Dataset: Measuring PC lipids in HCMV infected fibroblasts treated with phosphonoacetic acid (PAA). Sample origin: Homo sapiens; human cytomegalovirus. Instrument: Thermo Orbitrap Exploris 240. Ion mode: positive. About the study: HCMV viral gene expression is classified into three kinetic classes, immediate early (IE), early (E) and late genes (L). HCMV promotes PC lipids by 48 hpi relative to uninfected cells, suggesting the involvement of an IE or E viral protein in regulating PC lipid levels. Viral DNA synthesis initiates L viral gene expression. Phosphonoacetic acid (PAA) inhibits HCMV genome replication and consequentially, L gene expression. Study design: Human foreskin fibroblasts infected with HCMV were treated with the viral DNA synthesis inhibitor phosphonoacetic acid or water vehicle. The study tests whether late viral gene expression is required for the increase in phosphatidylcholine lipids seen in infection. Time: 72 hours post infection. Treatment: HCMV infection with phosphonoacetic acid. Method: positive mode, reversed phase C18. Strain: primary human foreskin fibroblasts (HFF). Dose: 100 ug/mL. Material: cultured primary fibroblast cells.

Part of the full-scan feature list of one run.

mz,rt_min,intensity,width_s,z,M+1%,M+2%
632.5970,8.33,3.1e5,5,-,-,-
862.6285,8.33,2.7e5,14,-,-,-
644.5975,8.33,2.6e5,5,-,-,-
1075.8716,8.33,2.3e5,4,-,-,-
1012.7062,8.33,2.3e5,4,-,-,-
1029.6010,8.33,1.2e5,12,-,-,-
819.6077,8.33,8.5e4,7,-,-,-
811.6664,8.34,4.8e5,13,-,-,-
894.6239,8.34,2.6e5,9,1,76,-
636.5562,8.34,2.5e5,8,1,43,-
490.3888,8.34,2.0e5,14,-,-,-
987.6149,8.34,1.9e5,9,1,61,-
592.4569,8.34,1.6e5,15,-,-,-
802.6855,8.34,1.5e5,6,-,-,-
579.5825,8.34,1.3e5,10,-,-,-
482.4047,8.34,1.2e5,12,-,-,-
698.4717,8.34,9.6e4,5,-,-,-
828.6471,8.36,5.3e5,14,1,54,-
836.1686,8.36,4.9e5,8,-,-,-
796.5828,8.36,3.9e5,7,1,72,-
1000.7651,8.36,3.7e5,4,1,69,-
858.6789,8.36,2.3e5,6,-,-,-
656.5820,8.36,2.1e5,7,-,-,-
828.5844,8.36,1.6e5,9,-,-,-
720.6499,8.36,1.3e5,6,-,-,-
489.3131,8.36,1.3e5,31,-,-,-
1056.6195,8.36,1.2e5,12,-,-,-
614.5353,8.37,5.6e5,5,1,32,-
576.5712,8.37,4.5e5,4,1,54,-
920.6431,8.37,2.9e5,13,1,89,-
693.5641,8.37,2.9e5,5,-,-,-
698.6292,8.37,2.6e5,5,-,-,-
1022.7486,8.37,2.4e5,3,-,-,-
670.5966,8.37,2.3e5,4,-,-,-
863.6331,8.37,2.3e5,12,-,-,-
772.7021,8.37,2.1e5,4,-,-,-
730.6556,8.37,2.1e5,5,-,-,-
965.6242,8.37,1.8e5,10,-,-,-
578.4412,8.37,1.5e5,26,-,-,-
506.4201,8.37,1.4e5,20,-,-,-
758.6869,8.37,1.3e5,4,-,-,-
526.4304,8.37,1.0e5,7,-,-,-
217.1071,8.37,9.5e4,24,-,-,-
806.6060,8.39,6.4e5,6,1,44,-
1107.6159,8.39,4.2e5,11,1,62,-
903.6540,8.39,3.6e5,8,1,68,-
688.6078,8.39,3.1e5,6,-,-,-
890.6637,8.39,3.0e5,14,1,68,-
684.6139,8.39,2.1e5,8,-,-,-
893.6249,8.39,2.0e5,11,-,-,-
904.1559,8.39,1.8e5,8,2,135,-
596.6087,8.39,1.6e5,19,-,-,-
678.6034,8.39,1.2e5,6,-,-,-
338.2842,8.39,1.0e5,11,-,-,-
798.6814,8.41,5.4e5,5,-,-,-
532.3400,8.41,1.2e5,4,-,-,-
550.4100,8.41,1.1e5,18,-,-,-
820.6626,8.42,4.4e5,4,1,37,-
822.5983,8.42,3.5e5,7,-,-,-
1030.6048,8.42,9.1e4,13,-,-,-
425.4463,8.42,9.0e4,11,-,-,-
721.7184,8.44,6.4e5,7,1,54,-
313.2737,8.44,4.7e5,6,-,-,-
693.6860,8.44,2.6e5,6,1,39,-
679.6711,8.44,1.7e5,6,1,50,-
888.6458,8.44,1.5e5,12,-,-,-
607.4699,8.45,5.2e5,5,1,34,-
707.7019,8.45,3.4e5,7,1,44,-
981.7728,8.45,3.4e5,5,1,54,-
846.6801,8.45,3.1e5,5,1,45,-
824.6973,8.45,3.0e5,4,-,-,-
642.5793,8.45,3.0e5,7,-,-,-
779.5562,8.45,1.0e5,12,-,-,-
238.1671,8.45,1.0e5,21,-,-,-
610.6246,8.47,1.4e5,38,-,-,-
664.6349,8.47,1.2e5,5,-,-,-
1243.5917,8.47,1.2e5,17,-,-,-
611.6278,8.47,1.1e5,5,-,-,-
236.1725,8.47,8.0e4,16,-,-,-
823.6032,8.49,1.4e5,8,-,-,-
730.5388,8.49,9.1e4,15,-,-,-
804.5866,8.50,5.6e5,7,1,50,-
826.5698,8.50,2.7e5,9,1,59,-
431.2379,8.50,1.3e5,7,-,-,-
332.3311,8.50,6.8e4,12,-,-,-
861.6816,8.52,2.6e5,8,1,42,-
633.4852,8.53,4.8e5,5,1,40,-
1007.7882,8.53,2.0e5,5,1,66,-
339.2893,8.53,1.8e5,11,-,-,-
1370.3831,8.53,1.3e5,4,-,-,-
802.6593,8.53,6.9e4,10,-,-,-
577.5187,8.55,5.1e5,6,1,41,-
850.6331,8.55,3.2e5,4,-,-,-
848.6532,8.55,2.1e5,11,-,-,-
1058.8727,8.55,1.9e5,6,1,80,-
1371.3813,8.55,1.8e5,4,-,-,-
726.5023,8.55,1.5e5,14,-,-,-
834.5236,8.55,1.4e5,44,-,-,-
544.4358,8.55,1.4e5,34,-,-,-
1164.8335,8.55,1.3e5,4,-,-,-
